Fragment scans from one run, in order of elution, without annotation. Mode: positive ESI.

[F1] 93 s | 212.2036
m/z:
100.1248; 137.0196; 150.0130; 153.1935; 170.1310; 194.1794; 195.1442
INTENSITY:
82; 43; 46; 115; 104; 999; 445

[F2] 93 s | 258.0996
m/z:
124.0554; 142.1606; 237.8181; 239.9494; 241.9234; 258.0974
INTENSITY:
19; 22; 20; 22; 22; 999

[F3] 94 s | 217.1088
m/z:
155.0518; 157.0543; 157.9899; 173.1695; 199.0681
INTENSITY:
955; 92; 49; 999; 628

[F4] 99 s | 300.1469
m/z:
209.1618; 225.2570; 240.2960; 242.1110; 265.2467; 282.2891; 283.3102
INTENSITY:
54; 106; 107; 163; 148; 541; 999

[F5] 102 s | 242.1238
m/z:
124.1393; 134.0581; 142.1094; 182.2249; 224.2852; 225.2878
INTENSITY:
52; 90; 214; 327; 999; 899

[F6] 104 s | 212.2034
m/z:
100.1351; 113.1121; 136.0950; 152.1939; 166.1993; 179.1577; 194.1792; 195.0033
INTENSITY:
200; 59; 62; 999; 75; 558; 306; 70

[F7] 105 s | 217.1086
m/z:
129.0600; 130.1748; 135.0925; 155.1471; 158.1648; 173.0672; 176.1252; 199.1679
INTENSITY:
154; 90; 40; 999; 116; 793; 90; 819

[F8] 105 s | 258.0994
m/z:
94.8599; 112.9228; 145.9421; 146.9076; 151.9134; 183.9528; 213.1292; 258.0976
INTENSITY:
22; 21; 18; 19; 19; 20; 22; 999

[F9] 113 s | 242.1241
m/z:
182.0793; 206.1915; 207.2237; 224.1646; 225.2820
INTENSITY:
53; 84; 122; 999; 529

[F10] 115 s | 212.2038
m/z:
96.0872; 109.1306; 136.1175; 138.0493; 151.1895; 153.1920; 168.1263; 180.1680; 194.1853
INTENSITY:
343; 142; 999; 519; 108; 121; 109; 611; 63

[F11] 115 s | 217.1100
m/z:
101.0023; 128.9825; 155.0450; 158.1066; 173.1835; 199.1657; 200.2267
INTENSITY:
109; 114; 884; 127; 999; 910; 76

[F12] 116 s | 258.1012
m/z:
96.1288; 142.1590; 147.9978; 157.0320; 228.2332; 258.0979
INTENSITY:
19; 21; 24; 21; 20; 999

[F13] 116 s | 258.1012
m/z:
142.1245; 156.1340; 217.1105; 240.3051; 241.1448
INTENSITY:
660; 140; 156; 999; 788

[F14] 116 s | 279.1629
m/z:
87.0921; 121.0084; 135.0787; 148.9834; 167.0763; 181.1179; 195.1763; 203.9872; 205.1962; 206.9894; 209.1704; 209.8659; 221.0041; 234.9942; 243.1750; 262.2208
INTENSITY:
54; 89; 117; 607; 75; 79; 114; 54; 999; 68; 54; 164; 221; 156; 113; 320

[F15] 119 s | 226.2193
m/z:
71.9903; 86.0360; 127.1051; 128.8748; 136.1031; 138.1154; 148.0815; 155.9205; 166.1525; 179.9448; 181.2341; 192.0941; 194.1580; 196.1041; 198.2405; 208.2296; 209.2333; 217.8020
INTENSITY:
267; 212; 68; 259; 739; 364; 385; 146; 329; 75; 203; 798; 541; 66; 617; 434; 999; 408

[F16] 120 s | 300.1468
m/z:
125.1010; 198.1807; 207.1664; 240.0432; 240.9931; 253.2688; 282.2418; 283.2821
INTENSITY:
271; 102; 184; 196; 141; 250; 753; 999

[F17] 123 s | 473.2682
m/z:
139.0538; 237.1835; 245.1244; 255.1750; 329.2878; 330.2314; 371.6948; 385.1942; 391.2531; 397.3199; 413.1249; 415.1415; 417.1894; 442.0882; 446.8554; 454.9178; 455.8056; 456.4221
INTENSITY:
191; 208; 194; 128; 294; 279; 135; 205; 339; 164; 999; 189; 203; 625; 261; 510; 397; 579

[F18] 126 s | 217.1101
m/z:
89.0010; 111.0473; 129.0859; 130.0597; 143.1285; 155.1257; 158.0735; 159.0140; 173.1018; 175.0497; 199.1395
INTENSITY:
45; 126; 116; 47; 72; 815; 75; 49; 999; 54; 427

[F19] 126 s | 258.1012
m/z:
157.9545; 181.0087; 194.2410; 218.0849; 244.2741; 245.1720; 258.0976
INTENSITY:
18; 19; 20; 17; 20; 17; 999

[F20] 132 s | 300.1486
m/z:
86.1109; 118.0728; 142.0486; 155.0890; 187.0329; 217.2273; 240.2658; 244.1078; 254.3063; 258.1619; 272.2310; 273.2860; 281.3463
INTENSITY:
369; 281; 169; 202; 702; 147; 307; 793; 699; 299; 999; 587; 189

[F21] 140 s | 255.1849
m/z:
109.1443; 113.1012; 114.1350; 125.0640; 155.1337; 182.0205; 195.0615; 199.1527; 209.1070; 223.1917; 228.2868; 237.2842; 255.1865
INTENSITY:
108; 195; 57; 72; 92; 111; 208; 236; 143; 209; 119; 999; 135

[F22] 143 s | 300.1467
m/z:
136.0603; 198.1653; 199.2046; 256.1846; 282.2519; 283.2042
INTENSITY:
74; 374; 47; 50; 119; 999

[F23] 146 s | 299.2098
m/z:
136.0565; 137.0685; 155.1477; 184.1864; 198.1931; 199.1095; 224.2551; 225.1760; 238.2788; 256.2567; 263.1660; 267.3091; 281.2820; 282.2644
INTENSITY:
172; 113; 200; 40; 999; 75; 69; 42; 66; 100; 61; 85; 254; 67

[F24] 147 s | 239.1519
m/z:
89.0515; 133.0211; 151.0692; 177.1025; 195.2182; 221.0648
INTENSITY:
340; 999; 101; 366; 96; 147

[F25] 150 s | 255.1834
m/z:
109.1210; 137.0903; 145.1272; 165.1878; 173.1217; 184.1906; 187.0934; 195.2348; 209.2248; 219.1095; 237.2150
INTENSITY:
52; 57; 67; 45; 107; 95; 527; 199; 68; 198; 999

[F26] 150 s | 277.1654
m/z:
121.0085; 127.0690; 135.0901; 147.0447; 149.0676; 150.1777; 151.1123; 160.8858; 172.2027; 194.9954; 203.1329; 205.7644; 219.1838; 235.1804; 259.1672; 260.2680
INTENSITY:
160; 63; 123; 101; 77; 83; 302; 71; 259; 77; 521; 93; 51; 52; 999; 67

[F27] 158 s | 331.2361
m/z:
185.1200; 187.1433; 199.1273; 256.2267; 313.1734
INTENSITY:
999; 92; 177; 167; 44

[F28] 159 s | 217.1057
m/z:
85.1112; 142.1729; 155.1161; 173.1916; 173.9680; 185.1753; 186.1194; 188.1837; 199.1411; 200.2135
INTENSITY:
440; 132; 647; 999; 53; 52; 242; 54; 486; 242

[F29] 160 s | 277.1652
m/z:
99.0399; 104.9319; 119.0761; 167.1071; 169.1029; 185.1190; 203.0936; 217.1346; 219.1243; 231.1768; 235.2408; 250.1168; 259.1387
INTENSITY:
75; 125; 274; 131; 54; 57; 999; 342; 140; 544; 322; 319; 751

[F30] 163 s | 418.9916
m/z:
90.9771; 104.9929; 172.9808; 186.9965; 254.9854; 269.0008
INTENSITY:
80; 858; 235; 999; 55; 48

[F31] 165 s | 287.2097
m/z:
119.0469; 123.0733; 127.0899; 131.1160; 136.9898; 155.0531; 177.1316; 184.1624; 186.1331; 198.2430; 212.1276; 213.2341; 226.2260; 241.3037; 251.2640; 255.1922; 258.1945; 269.2329
INTENSITY:
65; 99; 86; 79; 45; 128; 188; 50; 51; 50; 103; 96; 821; 73; 45; 999; 55; 304

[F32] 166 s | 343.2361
m/z:
116.0922; 199.1341; 201.1348; 282.2475
INTENSITY:
50; 119; 999; 169

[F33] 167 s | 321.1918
m/z:
80.9265; 121.1618; 133.1207; 151.1233; 170.1822; 215.1503; 223.0039; 233.1270; 234.2499; 237.0865; 239.2777; 260.0060; 275.2709; 277.3172; 285.3268; 289.0861; 293.3395; 303.2814
INTENSITY:
154; 218; 179; 327; 254; 273; 338; 411; 465; 241; 270; 312; 266; 354; 488; 999; 390; 638

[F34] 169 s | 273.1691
m/z:
85.0613; 128.0151; 159.1133; 185.1287; 191.1811; 197.0749; 198.1157; 199.0926; 201.0090; 212.1768; 228.1298; 229.2503; 230.1723; 240.1723; 241.1130; 255.1264
INTENSITY:
60; 53; 378; 609; 75; 181; 138; 103; 223; 177; 266; 101; 149; 111; 892; 999

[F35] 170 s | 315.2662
m/z:
254.2132; 315.2658
INTENSITY:
999; 406

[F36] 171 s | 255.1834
m/z:
99.0280; 168.1432; 172.9781; 181.2165; 187.1143; 198.1642; 199.1233; 209.1964; 224.2501; 237.1864
INTENSITY:
108; 110; 355; 79; 999; 69; 250; 46; 96; 766

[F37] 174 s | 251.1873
m/z:
117.0916; 128.9544; 142.0633
INTENSITY:
184; 999; 58

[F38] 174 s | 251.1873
m/z:
57.0702; 59.0731; 97.0507; 99.0461; 101.0579; 115.1206; 117.1435; 128.8746; 134.9891; 175.1214; 181.0043; 193.2056; 233.1643
INTENSITY:
79; 351; 60; 81; 67; 63; 999; 163; 71; 999; 62; 111; 355

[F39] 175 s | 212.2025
m/z:
72.0834; 136.1238; 140.0259; 142.0615; 149.1511; 170.1530; 179.2136; 194.1585; 195.1187
INTENSITY:
999; 886; 456; 331; 236; 135; 859; 43; 285

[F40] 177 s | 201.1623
m/z:
86.0983; 116.1436; 129.1712; 159.9459
INTENSITY:
357; 999; 57; 293

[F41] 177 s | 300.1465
m/z:
86.0787; 143.1438; 155.1772; 164.1817; 198.2423; 199.1676; 200.2176; 223.0115; 224.0992; 225.0681; 254.1676; 255.1006; 256.1917; 265.2711; 268.1893; 269.1851; 282.3346; 283.1565
INTENSITY:
47; 96; 50; 85; 115; 383; 222; 108; 56; 119; 46; 44; 46; 53; 474; 202; 306; 999

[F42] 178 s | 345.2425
m/z:
199.0880; 200.1609; 201.2153; 202.1662; 203.1565; 263.0088; 282.2667; 284.2228; 287.0254; 327.3870
INTENSITY:
90; 89; 634; 622; 750; 114; 41; 999; 42; 50

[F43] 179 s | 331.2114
m/z:
95.8588; 98.9847; 104.9932; 136.0516; 165.2009; 166.8234; 176.7835; 185.1294; 202.7766; 331.2109
INTENSITY:
8; 10; 21; 8; 10; 8; 9; 56; 9; 999

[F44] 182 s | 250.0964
m/z:
100.0769; 101.9221; 111.0402; 116.0534; 121.8576; 148.0265; 164.0213; 166.0366; 206.1158; 250.0944
INTENSITY:
35; 28; 35; 375; 52; 34; 99; 383; 32; 999

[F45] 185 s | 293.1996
m/z:
101.0397; 129.0299; 159.1655; 217.1477; 275.3150
INTENSITY:
999; 59; 42; 120; 147

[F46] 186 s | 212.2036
m/z:
85.0809; 100.1213; 124.0093; 136.1685; 140.0892; 150.9007; 152.1261; 153.1938; 178.2093; 179.1459; 195.0596
INTENSITY:
183; 332; 202; 343; 999; 43; 621; 293; 242; 697; 561

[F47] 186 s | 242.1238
m/z:
86.0479; 142.0701; 157.0338; 172.1118; 182.2161; 196.1690; 224.2659; 225.1463; 233.7473
INTENSITY:
81; 265; 43; 148; 151; 78; 999; 515; 143

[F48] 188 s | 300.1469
m/z:
85.0818; 139.9885; 198.1223; 199.1917; 222.1613; 239.9953; 240.7459; 254.2803; 269.1498; 283.3138
INTENSITY:
54; 91; 159; 178; 88; 101; 138; 867; 69; 999

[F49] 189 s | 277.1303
m/z:
117.0533; 121.0222; 157.0098; 173.1364; 175.1967; 202.2098; 203.1435; 206.1065; 215.0951; 217.1458; 219.1608; 220.1702; 221.1738; 231.2370; 240.9474; 249.1717; 258.0400; 259.2502
INTENSITY:
57; 158; 42; 58; 44; 94; 999; 233; 95; 144; 235; 57; 175; 275; 251; 224; 117; 968

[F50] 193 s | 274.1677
m/z:
184.2332; 185.2368; 196.9959; 206.1913; 214.1946; 230.2112; 256.3026; 257.2860
INTENSITY:
78; 42; 135; 164; 86; 51; 999; 645

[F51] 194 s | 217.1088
m/z:
71.0976; 111.0711; 131.0464; 142.1320; 147.1023; 155.0643; 156.1432; 173.1289; 199.0886
INTENSITY:
45; 153; 51; 62; 105; 999; 50; 516; 375

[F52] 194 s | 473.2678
m/z:
218.1627; 235.1018; 253.0634; 341.0780; 357.1932; 366.2951; 385.1065; 391.0612; 406.7384; 411.1372; 415.1702; 419.2730; 429.3842; 435.0630; 437.3678; 455.3123; 456.3830; 464.9088
INTENSITY:
65; 73; 330; 162; 77; 69; 96; 149; 81; 240; 133; 94; 81; 95; 214; 50; 999; 175

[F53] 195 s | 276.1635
m/z:
111.0832; 143.0374; 218.1937; 230.1909; 257.3037; 258.0959; 259.2842
INTENSITY:
120; 76; 999; 95; 95; 83; 146

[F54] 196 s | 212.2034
m/z:
86.1235; 113.1300; 127.9295; 136.1376; 164.1572; 166.1303; 179.2183; 180.1903
INTENSITY:
999; 151; 54; 604; 86; 225; 204; 510

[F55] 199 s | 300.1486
m/z:
95.0884; 106.1091; 109.0962; 138.1604; 171.0807; 198.0790; 205.1650; 210.1363; 225.1781; 238.1208; 239.2641; 254.2154; 256.1354; 268.2684; 269.3088; 281.1831; 282.1826; 283.2170
INTENSITY:
145; 107; 87; 134; 112; 106; 87; 122; 103; 158; 197; 212; 67; 999; 73; 98; 556; 765

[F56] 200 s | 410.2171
m/z:
118.0941; 143.1693; 171.2187; 208.2018; 246.2110; 328.3442; 340.1874; 347.3771; 348.1220; 350.2581; 352.9846; 374.4312; 375.3976; 378.0799; 391.8422; 392.4573; 393.3951
INTENSITY:
159; 226; 103; 49; 217; 303; 105; 208; 126; 453; 147; 300; 313; 438; 855; 946; 999

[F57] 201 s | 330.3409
m/z:
144.1195; 172.1783; 175.0294; 199.1577; 203.1203; 214.1608; 228.1855; 238.0132; 245.0087; 253.1798; 254.1193; 256.3224; 269.2902; 270.2552; 272.0634; 296.3554; 312.2903; 313.2967
INTENSITY:
62; 107; 103; 59; 110; 74; 90; 65; 57; 201; 138; 230; 999; 195; 65; 62; 371; 392

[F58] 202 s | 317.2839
m/z:
119.1264; 256.2233; 299.3441
INTENSITY:
163; 999; 422

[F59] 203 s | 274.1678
m/z:
129.1274; 145.0660; 172.0679; 196.1833; 206.2248; 213.2540; 214.1750; 256.1625; 257.2494
INTENSITY:
128; 625; 75; 289; 143; 159; 214; 999; 990

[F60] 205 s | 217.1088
m/z:
129.0595; 133.1767; 155.0105; 158.0419; 173.0682; 199.1394
INTENSITY:
165; 70; 754; 342; 999; 839

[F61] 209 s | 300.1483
m/z:
95.0931; 99.1104; 145.1635; 151.1957; 190.2175; 213.1308; 215.2491; 227.2758; 254.2753; 257.0391; 272.1100; 281.1906; 282.3485; 283.3175
INTENSITY:
78; 40; 87; 61; 78; 45; 219; 184; 206; 55; 40; 86; 206; 999

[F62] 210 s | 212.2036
m/z:
70.0532; 126.9266; 136.1532; 153.1326; 155.9134; 169.1864; 180.2228; 194.2441
INTENSITY:
80; 186; 999; 138; 52; 207; 733; 602

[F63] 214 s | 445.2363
m/z:
156.8928; 203.0849; 241.0067; 299.1722; 305.1453; 326.2119; 341.0003; 363.0289; 383.7505; 384.8017; 427.2236; 428.4292; 429.1185; 436.7579
INTENSITY:
46; 62; 65; 55; 53; 58; 59; 423; 49; 65; 106; 488; 999; 206

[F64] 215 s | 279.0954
m/z:
89.1097; 128.9672; 133.1508; 147.1720; 149.0793; 151.1929; 167.1043; 173.8468; 195.1391; 205.1401; 221.0740; 235.2700; 243.2066
INTENSITY:
294; 80; 73; 44; 145; 201; 149; 67; 999; 395; 85; 80; 99

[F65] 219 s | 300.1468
m/z:
97.0668; 111.0909; 213.1621; 225.2587; 228.1106; 232.2129; 235.2256; 238.1552; 247.2712; 268.2832; 281.1306; 283.2158
INTENSITY:
42; 121; 56; 74; 97; 45; 50; 375; 75; 466; 143; 999

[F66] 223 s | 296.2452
m/z:
186.9311; 236.2949; 250.2591; 260.1977; 278.2559; 279.2278
INTENSITY:
42; 149; 72; 40; 290; 999

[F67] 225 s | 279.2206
m/z:
89.0477; 133.0549; 173.1334; 177.0759; 195.0858; 217.1355; 235.2949
INTENSITY:
430; 373; 417; 366; 999; 102; 61

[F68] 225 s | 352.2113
m/z:
196.8926; 217.2378; 263.2199; 264.0684; 265.0879; 279.2175; 282.0428; 294.3591; 316.2638; 320.7374; 334.4144; 335.3093
INTENSITY:
199; 41; 54; 62; 208; 227; 523; 114; 141; 387; 999; 343

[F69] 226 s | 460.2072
m/z:
138.0099; 201.0014; 241.1363; 312.0511; 313.3376; 316.2338; 340.2271; 375.1978; 376.1210; 442.2371; 443.3736; 444.3521
INTENSITY:
49; 60; 47; 999; 62; 48; 102; 135; 76; 125; 270; 51

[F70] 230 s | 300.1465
m/z:
84.0937; 85.0909; 99.0282; 116.0809; 172.1319; 188.2355; 211.0681; 212.0773; 225.2181; 230.1338; 240.2591; 246.2910; 251.2462; 269.3119; 281.2430; 282.2342; 283.1595
INTENSITY:
60; 121; 140; 91; 106; 147; 162; 149; 217; 155; 208; 63; 53; 180; 320; 569; 999

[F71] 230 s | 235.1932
m/z:
99.9393; 103.8720; 125.0313; 128.9542; 146.1918; 220.7732; 235.1905
INTENSITY:
92; 87; 85; 477; 105; 153; 999

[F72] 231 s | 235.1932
m/z:
89.0824; 133.1288; 151.0656; 175.2082; 217.1594
INTENSITY:
305; 228; 999; 76; 214

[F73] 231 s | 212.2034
m/z:
124.0935; 136.0399; 140.1322; 149.0797; 152.1750; 153.1178; 178.1687; 179.1552; 180.2022; 184.2038; 194.1873; 195.1301
INTENSITY:
217; 98; 149; 170; 336; 381; 999; 239; 74; 103; 189; 93

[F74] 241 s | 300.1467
m/z:
198.2085; 226.2048; 229.1784; 238.2896; 239.2367; 268.3179; 269.3101; 281.2217; 283.2326
INTENSITY:
211; 411; 48; 458; 441; 999; 49; 76; 698

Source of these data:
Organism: Homo sapiens
Mass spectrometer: LTQ Orbitrap Velos
Run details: strain: HEK293T; time: 48 h; material: cells; treatment: viral protein NSP5 plasmid
Project: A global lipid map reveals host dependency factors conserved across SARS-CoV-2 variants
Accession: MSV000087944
